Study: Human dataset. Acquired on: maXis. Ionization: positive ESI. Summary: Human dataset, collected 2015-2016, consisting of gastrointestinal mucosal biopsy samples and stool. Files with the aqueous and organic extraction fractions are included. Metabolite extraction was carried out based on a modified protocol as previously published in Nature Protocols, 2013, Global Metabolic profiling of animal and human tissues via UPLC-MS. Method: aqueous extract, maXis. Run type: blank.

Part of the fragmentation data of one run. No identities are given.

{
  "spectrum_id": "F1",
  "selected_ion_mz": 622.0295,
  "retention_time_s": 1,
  "peak_mz": [622.029, 558.015, 541.006, 540.005, 478.980, 477.987, 475.992, 455.989, 415.973, 413.974, 395.966, 393.968, 391.973, 353.953, 351.958, 333.950, 331.953, 329.958, 311.947, 290.928, 289.941, 269.938],
  "rel": [100, 4, 2, 11, 1, 5, 3, 3, 2, 1, 1, 3, 1, 1, 1, 1, 1, 1, 1, 1, 1, 1]
}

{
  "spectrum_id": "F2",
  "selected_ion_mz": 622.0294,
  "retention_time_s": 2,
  "peak_mz": [622.029, 559.017, 558.015, 541.008, 540.005, 478.979, 477.987, 475.992, 457.980, 455.988, 415.970, 413.977, 395.963, 393.971, 373.963, 353.954, 351.958, 333.949, 331.954, 311.946, 289.944, 269.938],
  "rel": [100, 1, 4, 1, 10, 1, 5, 3, 1, 3, 2, 2, 1, 3, 1, 1, 1, 1, 2, 1, 1, 1]
}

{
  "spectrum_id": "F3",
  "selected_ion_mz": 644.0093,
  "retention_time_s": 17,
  "peak_mz": [644.007, 617.467, 615.320, 612.852, 602.011, 586.274, 585.788, 583.198, 548.803, 538.030, 519.990, 518.003, 478.099, 429.184, 391.970, 358.946, 331.004, 288.830, 284.127, 207.114, 129.100, 120.080],
  "rel": [100, 5, 5, 6, 12, 5, 5, 5, 5, 6, 6, 5, 5, 6, 5, 5, 6, 5, 5, 5, 7, 7]
}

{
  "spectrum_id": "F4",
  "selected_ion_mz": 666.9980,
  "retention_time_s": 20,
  "peak_mz": [628.030, 624.076, 623.024, 622.109, 622.022, 620.419, 609.624, 602.162, 602.050, 539.999, 537.150, 477.997, 442.969, 392.111, 373.949, 367.203, 342.233, 323.221, 281.923, 215.108, 158.968, 152.064],
  "rel": [7, 10, 24, 8, 100, 7, 7, 8, 8, 10, 8, 14, 7, 6, 6, 7, 6, 9, 8, 6, 9, 7]
}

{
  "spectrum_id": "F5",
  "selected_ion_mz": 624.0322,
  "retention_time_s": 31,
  "peak_mz": [624.032, 622.029, 558.014, 540.004, 477.987, 475.993, 455.986, 415.973, 413.975, 393.970],
  "rel": [2, 100, 4, 11, 4, 3, 2, 2, 2, 3]
}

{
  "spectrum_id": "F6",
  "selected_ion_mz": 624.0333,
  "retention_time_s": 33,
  "peak_mz": [624.031, 622.029, 558.014, 540.004, 477.988, 475.991, 455.986, 415.971, 393.969],
  "rel": [2, 100, 4, 11, 5, 3, 3, 2, 2]
}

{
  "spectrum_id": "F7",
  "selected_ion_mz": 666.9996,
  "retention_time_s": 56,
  "peak_mz": [623.024, 622.024, 602.007, 540.000, 464.082, 460.953, 416.400, 375.881, 360.983, 331.235, 323.256, 315.032, 313.232, 309.801, 306.845, 302.155, 261.016, 250.983, 202.019, 190.012, 183.954, 152.057],
  "rel": [17, 100, 13, 13, 9, 8, 9, 14, 9, 11, 10, 11, 9, 9, 9, 9, 8, 10, 9, 8, 9, 9]
}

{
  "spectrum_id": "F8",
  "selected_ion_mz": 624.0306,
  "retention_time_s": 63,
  "peak_mz": [622.029, 558.015, 540.005, 477.989, 475.992, 455.985, 415.971, 413.976, 393.969, 331.952],
  "rel": [100, 4, 11, 5, 3, 3, 2, 2, 3, 2]
}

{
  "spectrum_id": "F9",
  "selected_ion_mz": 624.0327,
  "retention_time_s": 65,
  "peak_mz": [624.029, 622.029, 558.014, 540.005, 477.987, 475.992, 455.988, 415.971, 413.975, 393.970],
  "rel": [2, 100, 5, 12, 5, 3, 3, 2, 2, 3]
}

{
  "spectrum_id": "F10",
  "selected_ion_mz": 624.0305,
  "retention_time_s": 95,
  "peak_mz": [624.032, 622.028, 558.016, 540.005, 477.988, 475.992, 455.985, 415.971, 413.975, 393.969],
  "rel": [3, 100, 4, 11, 6, 3, 2, 2, 2, 3]
}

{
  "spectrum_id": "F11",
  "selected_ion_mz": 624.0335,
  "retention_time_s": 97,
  "peak_mz": [624.033, 622.029, 558.013, 540.004, 477.988, 475.992, 455.986, 415.971, 393.970],
  "rel": [3, 100, 4, 10, 5, 3, 2, 2, 3]
}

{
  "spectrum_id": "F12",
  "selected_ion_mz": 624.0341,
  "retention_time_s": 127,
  "peak_mz": [624.030, 622.029, 558.016, 540.005, 477.987, 475.992, 455.985, 413.975, 393.970],
  "rel": [3, 100, 4, 12, 5, 3, 3, 2, 3]
}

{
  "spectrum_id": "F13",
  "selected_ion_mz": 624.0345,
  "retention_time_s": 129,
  "peak_mz": [622.029, 558.016, 540.005, 477.988, 475.993, 455.986, 413.977, 393.969],
  "rel": [100, 4, 12, 5, 3, 3, 2, 3]
}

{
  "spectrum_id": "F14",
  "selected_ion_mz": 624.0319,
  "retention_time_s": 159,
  "peak_mz": [624.030, 622.029, 558.013, 540.005, 477.988, 475.993, 455.985, 415.973, 413.976, 393.969, 331.952],
  "rel": [2, 100, 4, 11, 5, 3, 3, 2, 2, 4, 2]
}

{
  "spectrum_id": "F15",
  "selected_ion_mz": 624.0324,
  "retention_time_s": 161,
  "peak_mz": [624.031, 622.029, 558.015, 540.006, 477.988, 475.994, 455.987, 413.974, 393.970],
  "rel": [2, 100, 5, 12, 5, 3, 2, 2, 3]
}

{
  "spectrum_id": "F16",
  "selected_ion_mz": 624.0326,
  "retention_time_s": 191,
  "peak_mz": [624.033, 622.028, 558.015, 540.006, 477.989, 475.993, 455.984, 413.976, 393.971],
  "rel": [3, 100, 5, 15, 6, 4, 3, 3, 4]
}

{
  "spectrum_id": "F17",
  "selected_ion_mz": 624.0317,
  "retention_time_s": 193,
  "peak_mz": [624.033, 622.029, 558.014, 540.004, 477.988, 475.992, 455.987, 413.978, 393.970, 331.954],
  "rel": [2, 100, 4, 12, 5, 3, 3, 3, 3, 2]
}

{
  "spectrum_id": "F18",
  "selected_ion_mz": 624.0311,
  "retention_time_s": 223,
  "peak_mz": [622.028, 558.013, 541.008, 540.005, 477.988, 475.992, 455.987, 413.975, 393.969],
  "rel": [100, 4, 2, 13, 5, 3, 3, 2, 4]
}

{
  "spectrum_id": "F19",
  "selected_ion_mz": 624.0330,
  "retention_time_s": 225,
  "peak_mz": [624.031, 622.028, 558.017, 540.006, 477.989, 475.992, 455.986, 413.974, 393.971],
  "rel": [2, 100, 5, 12, 6, 3, 3, 2, 4]
}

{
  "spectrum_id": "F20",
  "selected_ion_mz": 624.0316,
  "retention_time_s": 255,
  "peak_mz": [624.032, 622.029, 558.015, 540.004, 477.987, 475.993, 455.987, 415.972, 413.975, 393.970, 331.954],
  "rel": [2, 100, 5, 12, 6, 3, 3, 2, 3, 3, 2]
}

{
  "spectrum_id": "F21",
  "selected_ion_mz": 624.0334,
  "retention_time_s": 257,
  "peak_mz": [624.031, 622.028, 558.014, 540.005, 477.989, 475.992, 455.986, 415.973, 413.976, 393.969, 331.953],
  "rel": [3, 100, 4, 11, 7, 4, 2, 2, 2, 3, 2]
}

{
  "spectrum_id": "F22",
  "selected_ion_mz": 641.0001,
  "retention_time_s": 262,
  "peak_mz": [603.019, 602.022, 601.772, 581.992, 562.009, 551.428, 541.991, 517.987, 498.119, 476.965, 429.291, 397.962, 372.194, 367.969, 356.022, 332.238, 324.953, 312.902, 301.144, 289.980, 263.070, 156.079],
  "rel": [23, 100, 16, 18, 22, 17, 15, 16, 20, 19, 17, 16, 18, 22, 16, 17, 20, 18, 19, 15, 20, 17]
}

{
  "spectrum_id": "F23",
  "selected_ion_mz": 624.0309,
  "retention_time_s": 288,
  "peak_mz": [624.034, 622.029, 558.016, 540.005, 477.990, 475.992, 455.987, 415.972, 413.975, 393.971],
  "rel": [3, 100, 5, 13, 6, 4, 3, 2, 2, 3]
}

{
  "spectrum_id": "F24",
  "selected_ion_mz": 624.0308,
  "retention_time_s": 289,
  "peak_mz": [624.032, 622.029, 558.014, 541.009, 540.006, 477.988, 475.994, 455.985, 415.973, 413.977, 393.971, 331.952],
  "rel": [2, 100, 4, 2, 15, 5, 4, 3, 2, 2, 4, 2]
}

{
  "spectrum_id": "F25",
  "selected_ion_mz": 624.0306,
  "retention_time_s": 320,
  "peak_mz": [624.032, 622.029, 558.018, 540.006, 477.989, 475.992, 455.987, 415.974, 413.977, 393.969],
  "rel": [2, 100, 5, 14, 5, 4, 4, 3, 3, 4]
}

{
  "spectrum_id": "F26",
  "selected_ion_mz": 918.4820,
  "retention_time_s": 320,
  "peak_mz": [612.299, 371.193, 325.187, 324.155, 297.197, 245.131, 230.112, 227.102, 223.106, 219.134, 218.141, 217.137, 217.081, 215.139, 212.102, 172.116, 166.087, 155.083, 136.076, 129.102, 129.066, 120.080],
  "rel": [13, 11, 12, 11, 18, 23, 19, 15, 17, 13, 14, 100, 11, 11, 18, 59, 13, 18, 26, 47, 10, 12]
}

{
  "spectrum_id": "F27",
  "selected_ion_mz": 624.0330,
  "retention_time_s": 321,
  "peak_mz": [624.029, 622.029, 558.016, 540.005, 477.989, 475.992, 455.986, 415.971, 413.978, 393.970, 331.953],
  "rel": [2, 100, 4, 12, 5, 3, 3, 2, 3, 3, 2]
}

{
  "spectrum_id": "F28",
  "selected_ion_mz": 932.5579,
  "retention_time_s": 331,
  "peak_mz": [536.157, 485.243, 465.128, 408.104, 374.192, 315.154, 305.100, 276.168, 266.125, 258.092, 256.129, 251.146, 230.112, 167.081, 166.087, 157.098, 141.103, 136.077, 129.101, 120.080, 110.070, 104.053],
  "rel": [56, 48, 80, 61, 44, 38, 47, 41, 40, 37, 54, 45, 48, 43, 42, 49, 39, 97, 100, 46, 58, 71]
}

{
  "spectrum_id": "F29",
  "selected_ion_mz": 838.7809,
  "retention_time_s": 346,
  "peak_mz": [671.877, 621.816, 621.306, 615.317, 511.248, 360.209, 316.094, 249.098, 248.123, 230.111, 216.134, 215.142, 213.160, 207.100, 197.092, 186.123, 173.129, 136.074, 130.105, 129.102, 129.063, 120.080],
  "rel": [27, 26, 31, 25, 25, 27, 24, 22, 23, 29, 24, 32, 29, 22, 23, 29, 31, 74, 24, 100, 30, 50]
}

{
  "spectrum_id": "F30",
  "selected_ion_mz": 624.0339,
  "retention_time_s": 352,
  "peak_mz": [624.032, 622.028, 558.017, 540.006, 477.989, 475.994, 455.986, 415.970, 413.975, 393.971],
  "rel": [2, 100, 5, 12, 6, 3, 3, 2, 2, 4]
}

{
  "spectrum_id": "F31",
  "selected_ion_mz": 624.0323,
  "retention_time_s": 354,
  "peak_mz": [624.033, 622.029, 558.017, 540.003, 477.987, 475.994, 455.986, 413.975, 393.970, 331.954],
  "rel": [2, 100, 5, 12, 5, 3, 2, 2, 3, 2]
}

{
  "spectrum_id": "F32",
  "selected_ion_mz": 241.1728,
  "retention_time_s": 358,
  "peak_mz": [241.175, 225.138, 224.159, 223.163, 205.112, 198.050, 181.080, 154.089, 149.047, 145.044, 132.979, 131.049, 129.048, 127.032, 120.078, 113.019, 112.038, 111.036, 100.021, 97.015, 95.006, 81.095],
  "rel": [51, 34, 17, 34, 13, 12, 12, 12, 11, 27, 11, 15, 100, 40, 12, 21, 18, 80, 20, 11, 33, 11]
}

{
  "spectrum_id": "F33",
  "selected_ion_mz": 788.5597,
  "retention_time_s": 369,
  "peak_mz": [753.407, 622.047, 434.178, 414.152, 412.196, 331.122, 300.117, 249.119, 243.132, 228.137, 225.110, 216.099, 185.161, 159.093, 157.095, 136.073, 132.079, 130.068, 129.102, 127.047, 120.081, 102.057],
  "rel": [24, 20, 26, 19, 23, 22, 19, 23, 25, 22, 19, 20, 23, 82, 23, 36, 24, 26, 100, 21, 48, 31]
}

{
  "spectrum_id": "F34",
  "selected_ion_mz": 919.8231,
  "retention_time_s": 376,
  "peak_mz": [565.776, 329.184, 322.139, 316.144, 313.118, 275.207, 268.151, 259.109, 249.120, 217.140, 215.139, 201.125, 187.090, 159.093, 157.099, 138.127, 136.075, 130.099, 130.064, 129.102, 120.081, 104.052],
  "rel": [19, 18, 18, 22, 17, 18, 18, 19, 20, 27, 20, 21, 18, 51, 19, 18, 43, 19, 19, 100, 42, 29]
}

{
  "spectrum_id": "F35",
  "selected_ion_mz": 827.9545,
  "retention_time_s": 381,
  "peak_mz": [820.446, 729.936, 711.337, 665.380, 515.282, 487.262, 450.722, 299.104, 260.140, 257.201, 257.161, 226.120, 214.120, 185.163, 171.115, 159.090, 157.099, 136.074, 130.107, 130.063, 129.101, 120.082],
  "rel": [22, 21, 22, 24, 20, 20, 21, 22, 21, 22, 24, 28, 20, 32, 22, 55, 23, 25, 20, 35, 100, 54]
}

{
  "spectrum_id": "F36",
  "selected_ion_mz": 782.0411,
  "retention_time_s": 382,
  "peak_mz": [587.278, 358.125, 293.106, 263.103, 249.125, 244.133, 240.140, 233.158, 216.097, 201.122, 187.147, 185.086, 167.081, 159.090, 156.076, 146.057, 142.063, 132.082, 130.067, 129.101, 120.081, 104.051],
  "rel": [14, 13, 14, 14, 15, 14, 13, 13, 19, 13, 15, 14, 16, 30, 14, 13, 20, 21, 23, 100, 45, 15]
}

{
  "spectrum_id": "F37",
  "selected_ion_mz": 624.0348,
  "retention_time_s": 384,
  "peak_mz": [624.034, 622.030, 558.016, 540.006, 477.988, 475.993, 455.987, 415.970, 413.977, 393.970, 331.953],
  "rel": [3, 100, 5, 12, 5, 4, 3, 2, 3, 3, 2]
}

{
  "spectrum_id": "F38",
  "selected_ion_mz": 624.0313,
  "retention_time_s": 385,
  "peak_mz": [624.035, 622.029, 558.016, 540.006, 477.988, 475.993, 455.988, 413.977, 393.973, 331.952],
  "rel": [2, 100, 4, 12, 5, 4, 3, 2, 3, 2]
}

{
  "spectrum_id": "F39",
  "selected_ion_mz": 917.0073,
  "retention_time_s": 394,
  "peak_mz": [730.365, 674.300, 598.341, 396.262, 244.122, 244.096, 215.093, 213.090, 213.052, 211.107, 202.080, 201.124, 197.129, 187.107, 181.095, 173.123, 159.092, 143.112, 138.051, 136.076, 129.101, 120.082],
  "rel": [20, 17, 17, 22, 18, 17, 17, 19, 17, 19, 21, 20, 17, 40, 19, 19, 51, 23, 18, 46, 100, 54]
}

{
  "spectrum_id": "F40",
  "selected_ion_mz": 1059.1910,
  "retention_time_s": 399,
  "peak_mz": [855.700, 622.036, 487.196, 485.269, 386.219, 356.227, 285.193, 261.160, 245.099, 228.169, 215.143, 215.106, 207.121, 187.110, 185.046, 183.147, 169.099, 159.073, 136.074, 130.064, 129.103, 120.079],
  "rel": [27, 27, 30, 30, 32, 32, 32, 32, 30, 63, 41, 54, 27, 72, 28, 30, 32, 28, 33, 29, 100, 82]
}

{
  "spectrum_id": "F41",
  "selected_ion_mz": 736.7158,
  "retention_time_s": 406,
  "peak_mz": [438.188, 314.156, 301.123, 265.124, 258.126, 243.139, 240.136, 216.099, 213.088, 185.163, 183.111, 171.112, 169.096, 159.092, 157.130, 143.120, 141.100, 136.077, 132.077, 130.066, 129.102, 120.080],
  "rel": [18, 17, 19, 20, 18, 33, 19, 27, 17, 26, 18, 17, 24, 42, 24, 23, 21, 41, 25, 20, 100, 67]
}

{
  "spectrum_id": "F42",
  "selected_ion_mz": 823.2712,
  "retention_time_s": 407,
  "peak_mz": [812.469, 629.319, 500.226, 402.220, 355.154, 286.141, 261.122, 201.123, 200.140, 185.170, 173.124, 169.134, 160.093, 159.091, 157.097, 141.104, 136.076, 130.068, 129.102, 121.080, 120.080, 110.070],
  "rel": [21, 17, 19, 17, 17, 17, 19, 20, 18, 36, 19, 28, 20, 20, 18, 19, 49, 22, 100, 17, 45, 37]
}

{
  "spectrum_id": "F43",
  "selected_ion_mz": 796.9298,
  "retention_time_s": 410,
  "peak_mz": [654.347, 495.247, 485.246, 350.205, 283.135, 240.134, 237.132, 235.113, 217.129, 213.158, 201.122, 201.085, 186.085, 185.165, 169.097, 159.093, 157.096, 141.100, 136.076, 129.102, 120.081, 110.070],
  "rel": [18, 17, 16, 20, 19, 17, 21, 18, 17, 23, 26, 16, 16, 38, 23, 20, 16, 23, 46, 100, 56, 79]
}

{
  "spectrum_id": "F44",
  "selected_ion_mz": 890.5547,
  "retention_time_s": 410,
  "peak_mz": [767.439, 753.407, 716.425, 284.112, 283.143, 216.135, 216.100, 213.161, 212.108, 209.144, 187.108, 186.172, 186.125, 185.170, 185.092, 173.131, 169.097, 159.089, 143.123, 129.103, 120.080, 110.071],
  "rel": [21, 19, 24, 18, 21, 20, 25, 20, 19, 17, 17, 21, 23, 47, 25, 19, 19, 30, 20, 100, 49, 44]
}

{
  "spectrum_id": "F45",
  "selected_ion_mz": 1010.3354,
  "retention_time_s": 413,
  "peak_mz": [996.584, 824.001, 823.509, 773.982, 716.423, 316.113, 287.096, 286.145, 277.118, 259.110, 242.149, 233.057, 231.119, 228.125, 216.097, 173.126, 167.085, 129.103, 121.084, 120.080, 110.070, 102.056],
  "rel": [31, 21, 23, 22, 30, 22, 22, 38, 24, 24, 24, 26, 21, 21, 59, 31, 20, 53, 24, 100, 25, 22]
}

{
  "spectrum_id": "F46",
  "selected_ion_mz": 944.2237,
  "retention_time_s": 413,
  "peak_mz": [771.356, 716.959, 529.283, 363.162, 356.143, 350.207, 346.143, 330.143, 311.150, 277.116, 242.143, 235.105, 198.084, 187.143, 187.076, 186.100, 185.161, 159.080, 136.075, 129.101, 120.080, 110.071],
  "rel": [19, 22, 23, 19, 21, 19, 19, 21, 20, 31, 24, 22, 26, 20, 19, 20, 29, 26, 25, 100, 73, 38]
}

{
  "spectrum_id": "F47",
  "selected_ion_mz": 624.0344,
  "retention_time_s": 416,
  "peak_mz": [624.033, 622.029, 558.015, 541.007, 540.005, 477.990, 475.994, 455.988, 415.971, 413.978, 393.972],
  "rel": [2, 100, 5, 2, 13, 6, 4, 3, 2, 2, 4]
}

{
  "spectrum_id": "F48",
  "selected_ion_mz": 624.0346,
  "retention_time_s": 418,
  "peak_mz": [624.031, 622.029, 558.016, 541.007, 540.006, 477.990, 475.993, 455.988, 415.971, 413.977, 393.971, 331.953],
  "rel": [3, 100, 6, 2, 14, 6, 4, 3, 3, 2, 3, 2]
}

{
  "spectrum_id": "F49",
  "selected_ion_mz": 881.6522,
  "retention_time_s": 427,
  "peak_mz": [823.500, 716.945, 643.368, 484.322, 436.229, 325.199, 292.127, 286.136, 230.111, 226.122, 205.098, 201.119, 199.104, 197.129, 187.067, 186.126, 185.132, 160.096, 159.091, 136.075, 129.102, 120.081],
  "rel": [29, 28, 23, 20, 20, 23, 25, 22, 20, 20, 23, 22, 23, 21, 29, 33, 24, 23, 36, 36, 100, 92]
}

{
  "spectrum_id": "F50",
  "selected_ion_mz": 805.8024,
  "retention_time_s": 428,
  "peak_mz": [711.368, 660.321, 269.163, 258.112, 254.154, 240.135, 237.129, 216.097, 215.145, 203.089, 200.141, 172.110, 169.096, 159.092, 136.077, 132.082, 130.061, 129.102, 120.081, 116.073, 110.070, 103.055],
  "rel": [40, 33, 36, 47, 40, 34, 40, 36, 35, 36, 40, 33, 43, 40, 92, 54, 46, 100, 86, 34, 43, 32]
}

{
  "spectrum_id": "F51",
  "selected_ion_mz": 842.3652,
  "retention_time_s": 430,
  "peak_mz": [650.366, 622.039, 357.168, 298.149, 251.142, 240.135, 225.093, 212.101, 211.148, 203.116, 201.123, 199.185, 189.096, 187.110, 181.103, 159.092, 136.074, 131.088, 130.107, 129.100, 121.084, 120.081],
  "rel": [19, 21, 22, 20, 19, 33, 19, 33, 19, 21, 21, 19, 23, 20, 39, 71, 27, 20, 21, 100, 20, 70]
}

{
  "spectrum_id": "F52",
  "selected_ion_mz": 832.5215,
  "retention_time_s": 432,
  "peak_mz": [630.917, 623.270, 565.325, 556.307, 365.190, 346.140, 345.142, 300.158, 300.119, 260.130, 250.165, 231.109, 215.142, 205.070, 186.125, 185.166, 171.155, 159.092, 136.075, 130.067, 129.101, 120.080],
  "rel": [15, 18, 15, 15, 15, 24, 15, 17, 18, 16, 15, 15, 16, 18, 21, 16, 16, 48, 52, 17, 100, 72]
}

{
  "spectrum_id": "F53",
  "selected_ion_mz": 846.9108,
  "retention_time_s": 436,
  "peak_mz": [441.267, 343.154, 312.157, 298.157, 243.139, 237.138, 226.120, 221.125, 212.104, 211.146, 201.121, 199.106, 186.090, 185.056, 183.145, 177.098, 159.093, 136.075, 129.102, 120.081, 110.071, 102.052],
  "rel": [22, 32, 24, 22, 26, 23, 33, 37, 25, 32, 38, 26, 38, 22, 37, 39, 53, 58, 100, 61, 34, 27]
}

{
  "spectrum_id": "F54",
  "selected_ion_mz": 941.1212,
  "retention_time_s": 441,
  "peak_mz": [736.777, 581.347, 478.247, 403.148, 357.142, 317.144, 258.148, 220.122, 217.095, 212.100, 201.124, 179.133, 169.132, 169.099, 159.095, 157.098, 136.075, 129.101, 123.056, 120.080, 119.047, 103.058],
  "rel": [32, 30, 34, 29, 35, 28, 29, 28, 28, 27, 29, 37, 27, 46, 27, 29, 34, 84, 33, 100, 28, 31]
}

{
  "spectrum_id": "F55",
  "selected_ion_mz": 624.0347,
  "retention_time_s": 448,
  "peak_mz": [624.031, 622.029, 558.015, 540.007, 477.990, 475.993, 455.987, 415.972, 413.978, 393.970],
  "rel": [3, 100, 5, 14, 6, 4, 3, 2, 3, 4]
}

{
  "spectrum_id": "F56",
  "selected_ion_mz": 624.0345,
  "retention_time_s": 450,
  "peak_mz": [624.032, 622.030, 558.014, 540.006, 477.990, 475.992, 455.987, 413.977, 393.972],
  "rel": [3, 100, 4, 13, 7, 4, 3, 3, 4]
}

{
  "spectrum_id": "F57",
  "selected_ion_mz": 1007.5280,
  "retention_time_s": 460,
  "peak_mz": [907.466, 794.401, 704.396, 630.396, 622.034, 591.303, 485.273, 460.300, 444.255, 383.202, 315.130, 262.127, 244.092, 216.095, 212.113, 211.145, 185.132, 136.077, 129.106, 127.091, 120.081, 101.067],
  "rel": [25, 31, 24, 23, 28, 23, 29, 26, 24, 33, 40, 22, 24, 23, 24, 59, 27, 61, 72, 22, 100, 24]
}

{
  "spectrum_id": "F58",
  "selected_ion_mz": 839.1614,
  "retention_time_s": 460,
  "peak_mz": [699.353, 458.234, 323.153, 315.133, 283.141, 272.178, 237.134, 231.157, 213.090, 201.087, 198.089, 197.129, 197.096, 183.114, 169.103, 167.090, 159.090, 136.076, 129.101, 120.079, 110.072, 102.056],
  "rel": [22, 27, 23, 29, 32, 25, 22, 35, 23, 22, 22, 32, 24, 22, 33, 28, 42, 46, 100, 83, 25, 22]
}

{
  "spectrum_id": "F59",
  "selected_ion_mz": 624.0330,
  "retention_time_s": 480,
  "peak_mz": [624.031, 622.030, 558.017, 541.009, 540.005, 477.987, 475.993, 455.986, 415.973, 413.978, 393.969, 331.953],
  "rel": [3, 100, 6, 2, 15, 8, 4, 3, 3, 3, 4, 2]
}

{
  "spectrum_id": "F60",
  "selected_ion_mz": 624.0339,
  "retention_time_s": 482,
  "peak_mz": [624.034, 622.029, 558.015, 541.011, 540.005, 477.989, 475.993, 455.987, 415.973, 413.977, 393.972, 331.955],
  "rel": [3, 100, 5, 2, 13, 6, 4, 3, 2, 2, 4, 3]
}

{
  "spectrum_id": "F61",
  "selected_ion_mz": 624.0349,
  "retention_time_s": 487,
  "peak_mz": [624.033, 622.029, 558.015, 541.010, 540.006, 477.989, 475.995, 455.986, 415.971, 413.979, 393.970, 331.953],
  "rel": [2, 100, 6, 2, 14, 6, 5, 3, 3, 3, 4, 2]
}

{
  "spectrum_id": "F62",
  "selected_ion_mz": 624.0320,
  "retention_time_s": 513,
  "peak_mz": [624.034, 622.030, 558.016, 541.003, 540.006, 477.989, 475.993, 455.988, 415.974, 413.978, 393.971, 351.961, 331.955],
  "rel": [3, 100, 5, 3, 13, 7, 4, 3, 2, 3, 4, 2, 3]
}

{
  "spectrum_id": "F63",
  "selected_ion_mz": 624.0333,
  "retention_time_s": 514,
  "peak_mz": [624.032, 622.030, 558.014, 540.007, 477.991, 475.992, 455.988, 415.973, 413.978, 393.970, 331.955],
  "rel": [2, 100, 5, 14, 7, 6, 4, 3, 3, 4, 3]
}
